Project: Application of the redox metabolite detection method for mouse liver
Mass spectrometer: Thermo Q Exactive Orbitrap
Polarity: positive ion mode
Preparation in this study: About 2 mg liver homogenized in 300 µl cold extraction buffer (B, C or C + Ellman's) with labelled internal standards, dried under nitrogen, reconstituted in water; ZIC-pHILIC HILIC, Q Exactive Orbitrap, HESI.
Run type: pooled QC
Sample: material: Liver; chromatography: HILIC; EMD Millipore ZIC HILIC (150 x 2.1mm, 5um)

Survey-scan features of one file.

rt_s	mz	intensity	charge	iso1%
993	332.005	2.4e4	-	-
993	251.070	2.2e4	-	-
993	156.150	1.7e4	-	-
995	148.025	1.9e4	-	-
995	326.146	1.6e4	-	-
996	98.984	4.2e4	-	-
996	171.959	2.7e4	-	-
996	394.352	2.2e4	-	-
996	343.895	1.6e4	-	-
998	212.986	2.3e4	-	-
998	212.164	2.1e4	-	-
998	159.065	1.9e4	-	-
998	133.101	1.9e4	-	-
999	570.457	2.3e4	-	-
999	412.850	2.3e4	-	-
999	136.076	2.2e4	-	-
999	453.902	2.1e4	-	-
999	472.340	1.7e4	-	-
999	460.269	1.6e4	-	-
1001	220.199	2.0e4	-	-
1001	230.140	1.8e4	-	-
1001	150.091	1.6e4	-	-
1001	262.165	1.6e4	-	-
1002	580.322	3.6e4	-	-
1004	312.228	1.8e4	-	-
1004	217.950	1.7e4	-	-
1004	284.294	1.7e4	-	-
1006	87.044	1.9e4	-	-
1006	708.487	1.7e4	-	-
1006	200.201	1.6e4	-	-
1007	375.925	2.9e4	-	-
1007	235.154	1.7e4	-	-
1009	125.037	2.3e4	-	-
1009	488.300	2.2e4	-	-
1009	159.138	2.0e4	-	-
1009	112.076	2.0e4	-	-
1009	111.117	1.9e4	-	-
1010	194.175	2.7e4	-	-
1010	154.134	2.5e4	-	-
1010	89.107	2.4e4	-	-
1010	317.149	2.2e4	-	-
1010	183.138	1.8e4	-	-
1010	195.983	1.8e4	-	-
1012	189.149	2.1e4	-	-
1012	221.074	1.7e4	-	-
1013	240.096	3.0e4	-	-
1013	405.299	2.3e4	-	-
1015	139.018	1.3e5	-	-
1015	201.087	2.3e4	-	-
1015	191.128	1.7e4	-	-
1015	200.128	1.7e4	-	-
1015	219.971	1.6e4	-	-
1016	465.377	2.2e4	-	-
1016	164.128	1.8e4	-	-
1018	158.118	2.9e4	-	-
1018	166.064	1.8e4	-	-
1018	159.157	1.8e4	-	-
1018	480.234	1.8e4	-	-
1018	277.179	1.8e4	-	-
1019	686.199	2.0e4	-	-
1019	400.856	1.7e4	-	-
1021	99.055	2.4e4	-	-
1021	195.138	2.0e4	-	-
1022	247.226	2.0e4	-	-
1022	175.132	2.0e4	-	-
1024	340.915	2.1e4	-	-
1024	186.912	1.6e4	-	-
1025	297.925	1.8e4	-	-
1027	126.055	7.2e4	-	-
1027	96.044	1.7e4	-	-
1030	139.018	1.2e5	-	-
1030	116.002	3.4e4	-	-
1030	452.880	2.9e4	-	-
1030	468.389	2.5e4	-	-
1030	230.175	2.4e4	-	-
1030	285.200	2.0e4	-	-
1030	125.060	1.9e4	-	-
1030	166.097	1.9e4	-	-
1030	118.065	1.8e4	-	-
1030	155.047	1.7e4	-	-
1030	156.991	1.7e4	-	-
1031	148.025	2.4e4	-	-
1031	194.154	2.1e4	-	-
1031	664.462	1.9e4	-	-
1031	539.163	1.7e4	-	-
1031	288.195	1.7e4	-	-
1033	412.850	2.6e4	-	-
1033	234.149	2.3e4	-	-
1033	124.076	2.3e4	-	-
1033	196.105	1.7e4	-	-
1033	302.868	1.7e4	-	-
1033	112.095	1.6e4	-	-
1034	375.937	5.9e4	-	-
1034	352.921	3.3e4	-	-
1034	418.893	2.6e4	-	-
1034	157.086	2.5e4	-	-
1034	327.078	2.0e4	-	-
1034	200.128	1.8e4	-	-
1034	234.134	1.6e4	-	-
1036	179.990	2.5e4	-	-
